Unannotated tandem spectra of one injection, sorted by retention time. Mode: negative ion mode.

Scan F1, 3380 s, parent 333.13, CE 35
315.19:5 287.16:13 227.08:100

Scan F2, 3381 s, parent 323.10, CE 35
305.12:54 304.44:5 293.20:6 279.32:4 277.17:12 235.11:9 233.06:100 221.02:16 203.00:18 178.96:21 166.93:4 160.97:95 143.03:28 131.02:4 125.03:6 118.89:6 112.89:26 100.96:17

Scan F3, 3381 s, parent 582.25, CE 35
462.35:100 436.28:8 342.24:12

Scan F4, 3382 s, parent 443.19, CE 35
397.18:4 263.07:100 219.14:7 178.97:8 153.11:26

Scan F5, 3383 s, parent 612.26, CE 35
492.34:100 476.38:22 466.38:6 462.33:16 372.26:4 342.25:4

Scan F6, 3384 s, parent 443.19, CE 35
263.15:100 219.25:10 179.05:7 153.11:23

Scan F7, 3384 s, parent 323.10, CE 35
305.03:47 293.18:4 287.17:5 279.23:10 277.08:9 275.13:5 235.15:10 233.11:86 221.07:16 203.05:15 178.93:19 167.02:4 160.90:100 143.03:28 130.96:6 124.92:6 118.95:5 112.92:30 100.99:19 96.94:4

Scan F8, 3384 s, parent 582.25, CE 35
462.27:100 436.36:7 342.27:15

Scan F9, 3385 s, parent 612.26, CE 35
492.31:100 476.42:20 466.25:10 462.38:19

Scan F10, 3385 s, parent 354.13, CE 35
335.23:4 310.17:100 188.08:6 176.99:11 173.09:6 147.97:21

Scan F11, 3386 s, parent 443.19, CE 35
263.11:100 219.16:7 179.01:6 152.98:27

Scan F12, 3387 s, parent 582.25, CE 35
462.24:100 436.34:9 342.28:12

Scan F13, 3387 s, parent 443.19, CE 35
264.12:31 263.04:100 219.08:6 179.01:10 154.02:5 153.03:25

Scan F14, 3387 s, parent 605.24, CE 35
587.18:11 585.27:6 574.46:7 573.59:8 563.26:4 559.47:13 558.85:7 527.60:9 515.02:8 509.55:17 484.50:4 426.25:9 341.06:100 336.95:7 332.18:9 329.43:5 323.12:6 317.39:9 280.35:7 262.98:41 221.06:18 179.01:10

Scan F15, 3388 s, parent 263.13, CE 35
246.21:5 220.17:85 219.17:10 205.08:12 202.19:14 154.05:100 153.01:66

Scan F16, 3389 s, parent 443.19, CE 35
264.16:20 263.08:100 219.23:6 178.90:6 153.08:23

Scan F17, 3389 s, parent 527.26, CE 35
517.86:11 509.53:16 508.34:10 507.06:13 491.44:5 483.37:31 481.28:21 467.14:10 453.15:6 441.39:11 439.35:4 429.37:7 425.14:8 421.33:13 390.11:5 365.34:12 357.37:5 349.21:6 343.36:19 331.15:5 329.26:7 322.16:4 263.07:100 219.25:22 203.20:9 201.11:7 153.14:25

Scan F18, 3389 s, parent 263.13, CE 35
246.16:9 220.17:78 219.51:13 202.16:13 154.09:100 152.97:48

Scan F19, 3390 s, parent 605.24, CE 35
587.16:14 561.39:18 559.61:6 545.25:5 525.59:4 515.33:5 509.20:17 495.30:5 494.26:4 485.44:6 484.22:9 483.09:6 458.15:5 425.83:7 341.20:100 340.51:18 321.24:6 280.99:6 263.10:50 250.71:8 221.13:7 204.14:9 179.01:34

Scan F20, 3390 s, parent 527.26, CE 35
511.24:5 510.38:24 509.47:5 492.36:7 488.59:9 485.37:5 484.47:5 482.30:14 470.36:5 440.46:6 437.28:6 407.59:6 376.13:6 369.22:12 359.09:6 331.25:5 287.47:5 264.19:36 263.12:100 220.12:7 219.07:5 215.36:5 154.14:5 152.91:12

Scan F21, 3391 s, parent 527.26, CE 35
509.38:16 507.50:8 504.45:12 491.20:4 483.73:7 483.12:8 481.15:16 439.45:8 263.13:100 219.23:10 153.07:25

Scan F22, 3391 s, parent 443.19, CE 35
264.09:14 263.10:100 219.14:8 178.97:10 153.10:18

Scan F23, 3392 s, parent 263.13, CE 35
246.23:6 236.23:5 220.10:74 219.15:19 205.06:6 204.18:4 202.08:10 154.03:100 152.95:72

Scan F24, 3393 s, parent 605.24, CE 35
587.30:20 585.29:7 561.26:6 484.32:5 443.14:4 341.11:100 323.05:11 280.95:5 263.10:36 178.90:22

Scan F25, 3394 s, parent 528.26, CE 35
484.28:19 483.24:8 482.32:4 468.50:6 440.19:11 432.41:7 421.69:7 395.37:4 330.27:7 325.25:4 279.19:7 264.15:90 263.13:100 220.23:15 219.26:9 203.94:8 154.05:13 153.08:19

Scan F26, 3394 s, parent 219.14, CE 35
204.09:55 201.11:100 189.04:4 186.14:6 164.01:4 163.00:9 161.01:6 111.04:5

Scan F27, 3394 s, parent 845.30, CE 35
814.61:5 801.05:15 712.88:10 709.27:5 666.17:6 581.34:99 580.21:100 579.24:7 368.39:4

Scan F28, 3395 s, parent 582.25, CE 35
463.30:69 462.32:100 437.40:7 436.32:8 343.22:5 342.19:13

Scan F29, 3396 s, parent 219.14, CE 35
204.09:56 201.11:100 186.04:5 162.99:10 161.10:6 110.92:7

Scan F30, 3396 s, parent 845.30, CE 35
581.26:54 580.31:100 519.41:8

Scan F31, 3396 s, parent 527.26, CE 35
511.47:27 510.61:8 509.27:100 501.15:18 485.27:49 484.60:6 483.26:91 479.02:20 469.29:14 455.27:4 443.21:8 441.35:6 439.29:24 425.37:6 409.29:5 403.40:25 376.31:15 367.28:15 352.44:6 338.56:7 323.28:8 301.30:29 299.16:13 286.41:6 283.39:4 277.06:6 265.25:53 263.98:66 263.03:26 229.65:4 206.31:5 205.15:12

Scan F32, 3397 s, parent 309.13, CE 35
294.31:11 291.20:100 289.17:11 281.18:26 280.37:11 279.52:12 265.32:62 263.12:51 253.29:6 249.22:4 247.24:20 239.30:9 237.23:9 221.18:9 192.89:6 183.05:10 179.12:4 153.15:12 129.07:6

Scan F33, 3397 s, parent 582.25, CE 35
463.37:73 462.28:100 437.40:5 436.34:9 343.31:7 342.25:13

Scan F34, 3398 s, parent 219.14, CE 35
204.04:58 201.09:100 189.15:5 186.11:6 163.02:13 161.13:6 110.99:6

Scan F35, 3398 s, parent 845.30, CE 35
581.31:57 580.28:100 579.66:19

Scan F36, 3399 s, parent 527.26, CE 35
527.61:6 511.25:53 509.34:71 502.32:9 500.99:10 493.47:42 485.52:13 484.34:10 483.33:14 481.22:5 456.28:10 453.33:11 421.44:13 419.37:11 408.51:8 389.22:10 377.24:9 367.15:11 365.12:19 349.70:6 331.29:26 329.34:43 324.85:9 310.94:13 309.33:10 285.08:8 283.13:7 265.15:41 264.16:100 263.01:44 243.33:13 232.21:7 229.39:9 186.89:16 154.00:47 153.23:11

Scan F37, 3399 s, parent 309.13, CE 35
294.16:11 291.20:100 281.17:7 273.33:11 267.32:11 265.13:83 263.19:73 251.34:4 248.75:6 247.43:10 241.36:7 233.33:4 228.94:10 221.28:11 210.95:4 203.40:6 197.36:6 195.29:4 146.83:10 119.89:6

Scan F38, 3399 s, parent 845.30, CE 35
799.64:5 582.24:19 581.35:100 580.56:33

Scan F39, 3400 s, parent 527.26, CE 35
511.28:18 509.44:100 498.30:20 493.07:21 485.90:13 485.25:38 469.47:14 468.23:15 457.21:15 449.30:9 439.09:10 433.20:33 427.35:8 413.53:15 401.08:9 373.36:7 367.45:28 365.07:12 349.09:11 348.22:13 340.99:14 337.49:16 331.54:29 330.87:17 329.19:33 315.16:29 307.41:19 264.26:42 263.08:59 223.09:15 219.08:22 217.31:18 205.06:8 191.39:11 181.30:7 168.92:18

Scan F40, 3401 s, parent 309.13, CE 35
290.99:100 289.32:8 276.33:7 273.48:5 266.21:9 265.17:64 263.01:92 261.27:5 251.22:13 247.23:9 239.26:6 237.17:13 233.11:14 229.06:5 225.13:9 221.30:24 219.21:10 215.31:13 213.08:4 211.13:5 203.02:15 183.06:10 180.87:10 179.02:12 177.13:12

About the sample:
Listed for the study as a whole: food metagenome, blank sample
Instrument: LTQ-FT (Thermo Fisher Scientific)
Run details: food: Honey; organism: food metagenome
Title: Untargeted metabolome analysis of foods using LC-MS (1)
